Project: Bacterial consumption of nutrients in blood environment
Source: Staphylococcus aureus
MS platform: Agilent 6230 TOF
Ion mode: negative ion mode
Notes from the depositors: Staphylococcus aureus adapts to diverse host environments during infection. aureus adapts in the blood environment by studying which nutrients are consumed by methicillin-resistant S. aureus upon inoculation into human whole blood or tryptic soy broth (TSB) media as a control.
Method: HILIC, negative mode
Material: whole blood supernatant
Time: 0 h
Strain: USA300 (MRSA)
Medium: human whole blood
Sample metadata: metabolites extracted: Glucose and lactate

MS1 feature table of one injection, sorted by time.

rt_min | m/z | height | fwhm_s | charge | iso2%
6.31 | 417.010 | 1.0e4 | 30 | - | -
6.31 | 111.856 | 8.0e3 | 6 | - | -
6.31 | 120.037 | 7.7e3 | 49 | - | -
6.31 | 1148.818 | 7.5e3 | 24 | - | -
6.33 | 385.937 | 1.4e4 | 120 | - | -
6.33 | 620.972 | 1.3e4 | 31 | - | -
6.33 | 552.985 | 1.3e4 | 32 | - | -
6.33 | 136.985 | 1.1e4 | 102 | - | -
6.33 | 301.067 | 1.0e4 | 97 | - | -
6.33 | 744.292 | 9.9e3 | 14 | - | -
6.33 | 812.280 | 7.7e3 | 14 | - | -
6.33 | 210.967 | 7.0e3 | 29 | - | -
6.33 | 948.252 | 6.7e3 | 14 | - | -
6.33 | 1035.791 | 6.6e3 | 10 | - | -
6.34 | 676.304 | 1.1e4 | 14 | 1 | -
6.34 | 461.334 | 1.1e4 | 75 | - | -
6.34 | 740.888 | 8.0e3 | 10 | - | -
6.34 | 177.064 | 7.4e3 | 48 | - | -
6.36 | 198.013 | 9.8e3 | 45 | - | -
6.36 | 880.266 | 6.8e3 | 15 | 1 | -
6.36 | 787.847 | 6.8e3 | 89 | - | -
6.38 | 218.950 | 1.6e4 | 5 | - | -
6.38 | 824.934 | 1.2e4 | 31 | - | -
6.38 | 808.874 | 8.5e3 | 14 | - | -
6.38 | 182.983 | 6.2e3 | 67 | - | -
6.39 | 960.909 | 8.6e3 | 32 | - | -
6.41 | 756.946 | 1.4e4 | 30 | 1 | -
6.41 | 892.920 | 1.1e4 | 33 | - | -
6.41 | 672.880 | 9.0e3 | 9 | - | -
6.41 | 224.016 | 7.0e3 | 29 | - | -
6.43 | 688.959 | 1.6e4 | 32 | - | -
6.43 | 1028.893 | 6.6e3 | 29 | - | -
6.44 | 713.472 | 3.3e4 | 17 | - | -
6.44 | 715.471 | 1.5e4 | 18 | 1 | -
6.44 | 774.899 | 7.1e3 | 27 | 2 | -
6.48 | 740.491 | 1.2e4 | 15 | 1 | -
6.48 | 1182.816 | 6.6e3 | 32 | - | -
6.49 | 1037.996 | 8.3e3 | 29 | - | -
6.49 | 842.887 | 7.1e3 | 34 | - | -
6.51 | 714.475 | 1.7e4 | 15 | - | -
6.51 | 940.630 | 1.0e4 | 100 | - | -
6.51 | 944.852 | 8.3e3 | 24 | - | -
6.51 | 753.856 | 7.5e3 | 89 | - | -
6.51 | 1012.840 | 7.3e3 | 25 | - | -
6.51 | 711.874 | 6.3e3 | 83 | - | -
6.53 | 779.861 | 6.7e3 | 82 | - | -
6.53 | 1017.816 | 6.3e3 | 25 | 2 | -
6.56 | 442.894 | 9.7e3 | 98 | - | -
6.56 | 991.809 | 6.9e3 | 85 | 1 | -
6.56 | 1080.826 | 6.8e3 | 29 | - | -
6.56 | 374.905 | 6.8e3 | 101 | - | -
6.56 | 1085.805 | 6.5e3 | 81 | - | -
6.58 | 1065.919 | 2.2e4 | 80 | 1 | -
6.58 | 949.828 | 6.7e3 | 28 | - | -
6.59 | 889.829 | 7.9e3 | 36 | - | -
6.59 | 1093.792 | 7.4e3 | 38 | 1 | -
6.59 | 1119.782 | 7.3e3 | 77 | - | -
6.59 | 1099.301 | 6.2e3 | 16 | 2 | -
6.63 | 685.867 | 7.7e3 | 91 | 1 | -
6.63 | 719.859 | 7.5e3 | 88 | 1 | -
6.68 | 957.817 | 7.3e3 | 85 | - | -
6.68 | 923.822 | 6.9e3 | 88 | - | -
6.68 | 306.918 | 6.7e3 | 98 | - | -
6.69 | 834.843 | 1.8e4 | 42 | - | -
6.69 | 902.830 | 1.5e4 | 38 | - | -
6.69 | 1174.780 | 1.0e4 | 28 | - | -
6.69 | 821.841 | 7.3e3 | 60 | - | -
6.69 | 1161.789 | 6.9e3 | 87 | - | -
6.71 | 970.817 | 1.4e4 | 33 | - | -
6.71 | 1038.802 | 1.2e4 | 40 | - | -
6.71 | 1106.792 | 1.1e4 | 29 | - | -
6.71 | 1004.806 | 1.0e4 | 27 | - | -
6.71 | 1140.784 | 9.2e3 | 26 | 1 | -
6.71 | 1059.797 | 6.7e3 | 85 | - | -
6.71 | 978.813 | 6.4e3 | 5 | - | -
6.71 | 238.928 | 6.2e3 | 15 | - | -
6.76 | 766.855 | 2.0e4 | 38 | 1 | -
6.76 | 1072.795 | 9.0e3 | 26 | - | -
6.78 | 698.869 | 2.1e4 | 44 | 1 | -
6.78 | 732.856 | 1.4e4 | 37 | 1 | -
6.78 | 936.819 | 1.1e4 | 27 | - | -
6.79 | 868.832 | 1.1e4 | 31 | 1 | -
6.81 | 630.882 | 1.8e4 | 100 | - | -
6.81 | 1182.763 | 7.1e3 | 38 | - | -
6.83 | 664.869 | 1.4e4 | 28 | 1 | -
6.83 | 1148.773 | 1.3e4 | 28 | 1 | -
6.83 | 800.844 | 1.3e4 | 28 | 1 | -
6.83 | 1122.768 | 9.2e3 | 44 | 1 | -
6.83 | 1114.775 | 8.8e3 | 27 | - | -
6.83 | 1088.768 | 7.5e3 | 40 | 1 | -
6.83 | 596.880 | 7.4e3 | 39 | - | -
6.84 | 1012.795 | 1.6e4 | 41 | 1 | -
6.84 | 842.825 | 1.1e4 | 38 | 1 | -
6.86 | 1080.782 | 1.3e4 | 29 | 1 | -
6.86 | 673.864 | 9.1e3 | 52 | - | -
6.86 | 1046.789 | 8.1e3 | 38 | - | -
6.88 | 808.832 | 3.9e4 | 46 | - | -
6.88 | 876.820 | 2.6e4 | 43 | 1 | -
6.88 | 978.801 | 1.1e4 | 31 | - | -
6.89 | 918.804 | 1.0e4 | 48 | - | -
6.89 | 910.814 | 9.3e3 | 30 | - | -
6.89 | 1054.781 | 8.3e3 | 48 | - | -
6.89 | 1190.752 | 7.6e3 | 37 | - | -
6.89 | 1022.789 | 6.4e3 | 8 | - | -
6.91 | 944.807 | 2.1e4 | 40 | - | -
6.91 | 646.855 | 1.3e4 | 131 | - | -
6.93 | 706.850 | 1.1e4 | 46 | - | -
6.93 | 809.840 | 9.0e3 | 48 | 1 | -
6.94 | 774.838 | 1.2e4 | 32 | - | -
6.96 | 850.819 | 1.2e4 | 63 | - | -
6.96 | 986.790 | 9.2e3 | 41 | - | -
6.98 | 713.471 | 2.2e4 | 15 | 1 | 50
6.98 | 1096.758 | 1.1e4 | 42 | - | -
6.98 | 758.851 | 6.9e3 | 13 | - | -
6.98 | 757.826 | 6.5e3 | 8 | - | -
6.99 | 714.843 | 1.6e4 | 125 | - | -
6.99 | 884.806 | 8.8e3 | 45 | - | -
6.99 | 538.883 | 7.9e3 | 97 | - | -
7.01 | 605.877 | 9.0e3 | 58 | - | -
7.03 | 638.864 | 9.9e3 | 35 | - | -
7.04 | 198.015 | 8.4e3 | 26 | - | -
7.06 | 218.946 | 1.2e4 | 7 | - | -
7.13 | 960.782 | 1.6e4 | 70 | - | -
7.13 | 994.775 | 7.2e3 | 51 | 1 | -
7.13 | 199.031 | 6.8e3 | 22 | - | -
7.16 | 782.831 | 1.4e4 | 77 | 1 | -
7.16 | 1022.796 | 6.5e3 | 7 | - | -
7.18 | 218.939 | 1.4e4 | 9 | - | -
7.18 | 111.858 | 7.3e3 | 11 | - | -
7.19 | 748.832 | 9.4e3 | 51 | - | -
7.23 | 952.795 | 8.3e3 | 43 | - | -
7.23 | 722.825 | 8.0e3 | 33 | - | -
7.23 | 1020.782 | 7.3e3 | 43 | - | -
7.24 | 756.819 | 3.6e4 | 102 | 1 | -
7.24 | 1028.770 | 1.2e4 | 48 | - | -
7.24 | 816.820 | 1.1e4 | 44 | - | -
7.24 | 1164.746 | 8.8e3 | 42 | - | -
7.24 | 301.060 | 7.3e3 | 8 | - | -
7.24 | 606.871 | 6.9e3 | 88 | - | -
7.24 | 1070.755 | 6.6e3 | 68 | - | -
7.24 | 1130.751 | 6.4e3 | 49 | - | -
7.26 | 824.806 | 2.7e4 | 91 | 1 | 24
7.26 | 858.802 | 9.5e3 | 39 | 1 | -
7.26 | 934.779 | 8.6e3 | 81 | - | -
7.26 | 1002.767 | 7.4e3 | 67 | - | -
7.26 | 1138.743 | 6.8e3 | 51 | 1 | -
7.28 | 1037.998 | 7.2e3 | 46 | - | -
7.28 | 690.846 | 7.0e3 | 8 | - | -
7.29 | 1062.764 | 7.6e3 | 40 | - | -
7.29 | 674.861 | 7.3e3 | 51 | - | -
7.31 | 892.794 | 2.0e4 | 84 | 1 | 22
7.31 | 798.805 | 1.0e4 | 34 | - | -
7.31 | 537.889 | 8.2e3 | 84 | - | -
7.31 | 926.787 | 8.2e3 | 42 | - | -
7.33 | 680.841 | 1.1e4 | 76 | - | -
7.33 | 790.813 | 9.1e3 | 30 | - | -
7.33 | 758.820 | 7.9e3 | 72 | - | -
7.34 | 866.792 | 9.5e3 | 87 | 1 | -
7.34 | 470.896 | 7.0e3 | 123 | - | -
7.34 | 832.795 | 7.0e3 | 27 | - | -
7.36 | 1180.727 | 7.5e3 | 72 | 1 | -
7.36 | 968.764 | 6.2e3 | 83 | - | -
7.38 | 774.825 | 8.8e3 | 9 | - | -
7.38 | 638.855 | 8.5e3 | 12 | 1 | -
7.41 | 1060.726 | 6.3e3 | 13 | - | -
7.46 | 417.008 | 1.0e4 | 19 | - | -
7.46 | 568.956 | 9.7e3 | 17 | - | -
7.46 | 840.895 | 8.0e3 | 15 | - | -
7.46 | 484.993 | 7.5e3 | 21 | - | -
7.48 | 500.969 | 8.5e3 | 20 | - | -
7.48 | 798.816 | 8.0e3 | 13 | - | -
7.49 | 636.940 | 9.8e3 | 19 | - | -
7.49 | 552.978 | 7.0e3 | 15 | - | -
7.51 | 281.035 | 1.7e4 | 18 | - | -
7.51 | 349.022 | 1.1e4 | 17 | - | -
7.51 | 704.924 | 1.1e4 | 22 | - | -
7.51 | 772.909 | 1.0e4 | 17 | - | -
7.51 | 720.902 | 1.0e4 | 16 | - | -
7.51 | 790.822 | 7.2e3 | 11 | - | -
7.51 | 364.997 | 7.1e3 | 20 | - | -
7.51 | 620.959 | 6.9e3 | 12 | - | -
7.53 | 788.888 | 9.8e3 | 17 | - | -
7.53 | 432.983 | 8.6e3 | 18 | - | -
7.53 | 652.917 | 7.5e3 | 19 | - | -
7.54 | 213.047 | 2.6e4 | 17 | - | -
7.56 | 145.060 | 1.9e4 | 19 | - | -
7.56 | 856.876 | 8.7e3 | 17 | - | -
7.56 | 924.860 | 7.1e3 | 21 | - | -
7.58 | 638.844 | 7.7e3 | 13 | - | -
7.58 | 706.831 | 6.6e3 | 5 | - | -
7.61 | 301.064 | 9.0e3 | 22 | - | -
7.61 | 1060.745 | 6.4e3 | 9 | - | -
7.63 | 237.088 | 7.9e3 | 16 | - | -
7.68 | 1021.642 | 9.8e3 | 12 | - | -
7.68 | 621.850 | 7.2e3 | 118 | - | -
7.73 | 908.769 | 1.7e4 | 91 | - | -
7.73 | 748.823 | 7.4e3 | 35 | - | -
7.74 | 1112.733 | 8.0e3 | 89 | - | -
7.76 | 764.808 | 7.6e3 | 40 | 1 | -
7.76 | 842.785 | 7.1e3 | 10 | - | -
7.76 | 816.808 | 6.4e3 | 36 | - | -
7.76 | 926.768 | 6.3e3 | 33 | - | -
7.78 | 840.781 | 2.5e4 | 92 | - | -
7.78 | 730.816 | 1.2e4 | 109 | 1 | -
7.78 | 1044.745 | 1.1e4 | 88 | 1 | 35
7.78 | 882.764 | 8.8e3 | 71 | - | -
7.78 | 858.790 | 7.8e3 | 13 | - | -
7.78 | 690.832 | 7.6e3 | 84 | - | -
7.78 | 1078.725 | 6.4e3 | 28 | - | -
7.79 | 832.784 | 7.3e3 | 49 | - | -
7.79 | 900.773 | 6.7e3 | 46 | 1 | -
7.81 | 858.767 | 8.1e3 | 72 | - | -
7.81 | 654.831 | 7.4e3 | 53 | - | -
7.81 | 638.842 | 6.7e3 | 9 | - | -
7.83 | 1120.715 | 7.8e3 | 95 | - | -
7.83 | 1154.705 | 7.2e3 | 44 | - | -
7.83 | 1018.743 | 6.8e3 | 43 | - | -
7.83 | 1052.722 | 6.2e3 | 53 | - | -
7.84 | 774.799 | 8.8e3 | 82 | - | -
7.84 | 689.837 | 8.7e3 | 101 | - | -
7.84 | 402.908 | 7.5e3 | 93 | - | -
7.86 | 1010.742 | 7.6e3 | 25 | - | -
7.86 | 909.772 | 7.0e3 | 64 | 1 | -
7.88 | 976.757 | 1.4e4 | 96 | - | -
7.88 | 662.829 | 1.1e4 | 114 | 1 | -
7.89 | 798.802 | 1.1e4 | 55 | - | -
7.89 | 622.845 | 9.8e3 | 82 | - | -
7.89 | 1035.735 | 6.2e3 | 6 | - | -
7.93 | 638.834 | 7.6e3 | 21 | - | -
7.93 | 825.808 | 6.7e3 | 42 | - | -
7.94 | 874.752 | 8.3e3 | 75 | - | -
7.94 | 764.795 | 7.9e3 | 54 | 1 | -
7.96 | 688.831 | 3.8e4 | 106 | - | -
7.96 | 220.932 | 1.1e4 | 40 | - | -
7.96 | 1022.713 | 7.1e3 | 10 | - | -
7.98 | 1196.690 | 8.3e3 | 56 | - | -
7.98 | 401.913 | 6.7e3 | 96 | - | -
8.03 | 841.785 | 7.0e3 | 96 | - | -
8.06 | 722.813 | 9.3e3 | 21 | - | -
8.06 | 1086.729 | 6.3e3 | 44 | - | -
8.08 | 620.844 | 4.1e4 | 113 | - | -
8.08 | 992.731 | 1.2e4 | 79 | 1 | -
8.08 | 790.789 | 9.9e3 | 22 | - | -
8.08 | 942.739 | 7.0e3 | 68 | - | -
8.09 | 696.812 | 8.6e3 | 64 | - | -
8.13 | 212.918 | 9.2e3 | 47 | - | -
8.13 | 1060.716 | 8.7e3 | 74 | - | -
8.13 | 334.922 | 8.6e3 | 56 | - | -
8.14 | 1128.704 | 8.3e3 | 64 | - | -
8.16 | 182.982 | 7.4e3 | 8 | - | -
8.18 | 594.843 | 6.8e3 | 128 | - | -
8.19 | 772.793 | 3.1e4 | 95 | 1 | -
8.21 | 705.810 | 8.2e3 | 81 | - | -
8.21 | 570.830 | 6.7e3 | 10 | - | -
8.23 | 552.856 | 4.0e4 | 113 | - | -
8.23 | 678.802 | 9.6e3 | 70 | - | -
8.23 | 842.789 | 7.4e3 | 80 | - | -
8.23 | 950.750 | 7.2e3 | 49 | - | -
8.23 | 1144.680 | 7.0e3 | 64 | - | -
8.24 | 266.933 | 8.7e3 | 52 | - | -
8.24 | 806.765 | 8.2e3 | 29 | - | -
8.24 | 890.737 | 6.5e3 | 48 | - | -
8.26 | 654.819 | 7.8e3 | 20 | - | -
8.26 | 848.756 | 7.1e3 | 64 | - | -
8.28 | 704.805 | 3.1e4 | 89 | - | -
8.28 | 706.812 | 8.8e3 | 79 | - | -
8.28 | 265.941 | 6.2e3 | 9 | - | -
8.29 | 924.743 | 1.5e4 | 82 | - | -
8.29 | 402.909 | 7.0e3 | 50 | - | -
8.29 | 1119.702 | 6.5e3 | 53 | - | -
8.31 | 1022.715 | 8.6e3 | 9 | - | -
8.33 | 1076.692 | 7.5e3 | 67 | - | -
8.33 | 712.783 | 6.9e3 | 53 | 1 | -
8.34 | 182.988 | 6.7e3 | 4 | - | -
8.36 | 762.765 | 8.5e3 | 71 | - | -
8.38 | 780.769 | 7.5e3 | 62 | - | -
8.38 | 898.740 | 7.2e3 | 65 | 1 | -
8.38 | 1092.668 | 6.3e3 | 52 | - | -
8.38 | 333.927 | 6.2e3 | 23 | - | -
8.39 | 814.777 | 9.5e3 | 67 | - | -
8.39 | 738.790 | 8.2e3 | 47 | - | -
8.39 | 789.772 | 6.8e3 | 66 | - | -
8.39 | 958.724 | 6.7e3 | 47 | - | -
8.39 | 822.751 | 6.2e3 | 36 | 1 | -
8.41 | 654.808 | 7.4e3 | 15 | - | -
8.41 | 721.786 | 7.0e3 | 51 | - | -
8.42 | 856.755 | 2.1e4 | 76 | 1 | -
8.42 | 1035.702 | 1.0e4 | 7 | - | -
8.42 | 670.803 | 7.0e3 | 44 | - | -
8.42 | 334.923 | 6.9e3 | 40 | - | -
8.44 | 638.822 | 9.1e3 | 57 | - | -
8.44 | 722.797 | 8.5e3 | 14 | - | -
8.44 | 486.869 | 8.2e3 | 89 | - | -
8.44 | 1026.701 | 6.5e3 | 35 | - | -
8.46 | 701.484 | 1.3e4 | 313 | - | -
8.46 | 746.790 | 1.1e4 | 75 | - | -
8.46 | 554.857 | 9.1e3 | 106 | - | -
8.46 | 610.816 | 8.0e3 | 78 | - | -
8.46 | 747.489 | 6.6e3 | 74 | - | -
8.49 | 830.752 | 8.2e3 | 64 | - | -
8.49 | 926.747 | 6.3e3 | 44 | - | -
8.51 | 484.869 | 4.1e4 | 101 | 1 | -
8.51 | 788.767 | 2.4e4 | 80 | - | -
8.51 | 940.700 | 1.3e4 | 59 | 1 | -
8.51 | 790.774 | 8.7e3 | 48 | - | -
8.51 | 570.832 | 8.2e3 | 89 | - | -
8.51 | 118.930 | 6.5e3 | 23 | - | -
8.52 | 636.818 | 3.1e4 | 90 | - | -
8.52 | 1160.653 | 6.1e3 | 36 | - | -
8.54 | 872.728 | 1.3e4 | 58 | - | -
8.54 | 1037.999 | 6.7e3 | 8 | - | -
8.54 | 738.778 | 6.5e3 | 13 | - | -
8.56 | 178.840 | 8.0e3 | 63 | - | -
8.57 | 1008.704 | 9.4e3 | 73 | - | -
8.62 | 542.829 | 6.4e3 | 76 | - | -
8.64 | 154.974 | 1.2e4 | 19 | - | -
8.64 | 174.086 | 8.2e3 | 14 | - | -
8.66 | 170.944 | 8.7e3 | 86 | - | -
8.69 | 1022.673 | 7.3e3 | 10 | - | -
8.69 | 670.790 | 6.2e3 | 14 | - | -
8.71 | 581.524 | 1.0e4 | 154 | - | -
8.71 | 240.086 | 9.2e3 | 83 | - | -
8.72 | 136.985 | 1.6e4 | 57 | - | -
8.72 | 197.959 | 1.5e4 | 38 | - | -
8.72 | 181.977 | 1.2e4 | 49 | - | -
8.72 | 90.132 | 8.2e3 | 8 | - | -
8.72 | 164.038 | 6.4e3 | 12 | - | -
8.72 | 198.009 | 6.4e3 | 42 | - | -
8.74 | 416.881 | 3.8e4 | 101 | - | -
8.74 | 254.904 | 6.2e3 | 40 | - | -
8.76 | 319.160 | 1.3e4 | 21 | - | -
8.76 | 154.975 | 1.1e4 | 51 | - | -
8.76 | 162.075 | 8.4e3 | 14 | - | -
8.77 | 262.908 | 7.1e3 | 44 | - | -
8.79 | 212.958 | 1.4e4 | 23 | - | -
8.79 | 694.777 | 8.9e3 | 57 | - | -
8.79 | 418.882 | 8.3e3 | 92 | - | -
8.79 | 626.791 | 7.3e3 | 59 | - | -
8.79 | 322.892 | 6.7e3 | 59 | - | -
8.81 | 220.933 | 1.4e4 | 86 | - | -
8.81 | 90.127 | 8.6e3 | 9 | - | -
8.81 | 846.729 | 7.3e3 | 48 | - | -
8.81 | 250.132 | 6.3e3 | 9 | - | -
8.82 | 568.830 | 2.8e4 | 89 | - | -
8.82 | 939.636 | 1.5e4 | 65 | - | -
8.82 | 941.667 | 7.5e3 | 20 | - | -
8.82 | 298.152 | 6.3e3 | 5 | - | -
8.84 | 940.684 | 1.2e4 | 17 | - | -
8.84 | 182.986 | 1.0e4 | 80 | - | -
8.84 | 279.071 | 9.5e3 | 25 | - | -
8.84 | 1024.680 | 8.6e3 | 47 | - | -
8.84 | 778.740 | 7.3e3 | 52 | - | -
8.84 | 558.803 | 6.2e3 | 53 | - | -
8.87 | 720.779 | 2.4e4 | 59 | - | -
8.87 | 956.691 | 9.4e3 | 39 | - | -
8.87 | 862.704 | 6.6e3 | 23 | - | -
8.87 | 170.946 | 6.5e3 | 12 | - | -
8.87 | 474.842 | 6.1e3 | 54 | - | -
8.89 | 1021.616 | 1.0e4 | 7 | - | -
8.89 | 1038.005 | 6.7e3 | 22 | - | -
8.89 | 1040.641 | 6.5e3 | 42 | - | -
8.91 | 806.741 | 1.0e4 | 22 | - | -
8.91 | 213.934 | 6.6e3 | 25 | - | -
8.92 | 652.792 | 2.7e4 | 54 | 1 | 35
8.92 | 736.753 | 2.2e4 | 90 | - | -
8.92 | 804.741 | 1.9e4 | 50 | - | -
8.92 | 888.698 | 1.4e4 | 46 | 1 | 49
8.92 | 136.990 | 1.0e4 | 17 | - | -
8.92 | 90.120 | 9.2e3 | 13 | - | -
8.92 | 350.894 | 9.1e3 | 145 | - | -
8.92 | 812.708 | 7.1e3 | 9 | - | -
8.94 | 584.804 | 2.9e4 | 97 | - | -
8.94 | 586.805 | 1.0e4 | 97 | - | -
8.94 | 502.843 | 7.8e3 | 102 | - | -
8.94 | 878.670 | 6.5e3 | 51 | - | -
8.96 | 500.843 | 2.9e4 | 162 | - | -
8.96 | 738.751 | 9.3e3 | 73 | - | -
8.97 | 432.856 | 3.5e4 | 90 | - | -
8.97 | 906.675 | 8.8e3 | 60 | - | -
8.99 | 668.765 | 2.7e4 | 67 | 1 | -
8.99 | 988.636 | 1.1e4 | 53 | - | -
8.99 | 282.906 | 1.0e4 | 65 | - | -
9.01 | 972.660 | 1.0e4 | 60 | - | -
9.01 | 894.652 | 6.2e3 | 73 | - | -
9.02 | 820.713 | 2.0e4 | 63 | - | -
9.02 | 1072.598 | 8.0e3 | 50 | - | -
9.02 | 1006.615 | 7.3e3 | 46 | 1 | -
9.04 | 904.674 | 1.5e4 | 54 | - | -
9.04 | 754.727 | 1.2e4 | 62 | 1 | -
9.04 | 1056.621 | 7.4e3 | 60 | - | -
9.07 | 516.817 | 3.5e4 | 65 | - | -
9.07 | 752.727 | 2.4e4 | 56 | - | -
9.07 | 1004.610 | 9.5e3 | 46 | 1 | -
9.09 | 768.701 | 2.1e4 | 49 | - | -
9.09 | 836.688 | 2.0e4 | 53 | 1 | -
9.12 | 434.855 | 1.2e4 | 88 | - | -
9.14 | 130.957 | 3.0e4 | 76 | - | -
9.14 | 600.778 | 2.8e4 | 58 | 1 | -
9.14 | 838.689 | 1.1e4 | 55 | 1 | -
9.16 | 941.640 | 7.2e3 | 31 | - | -
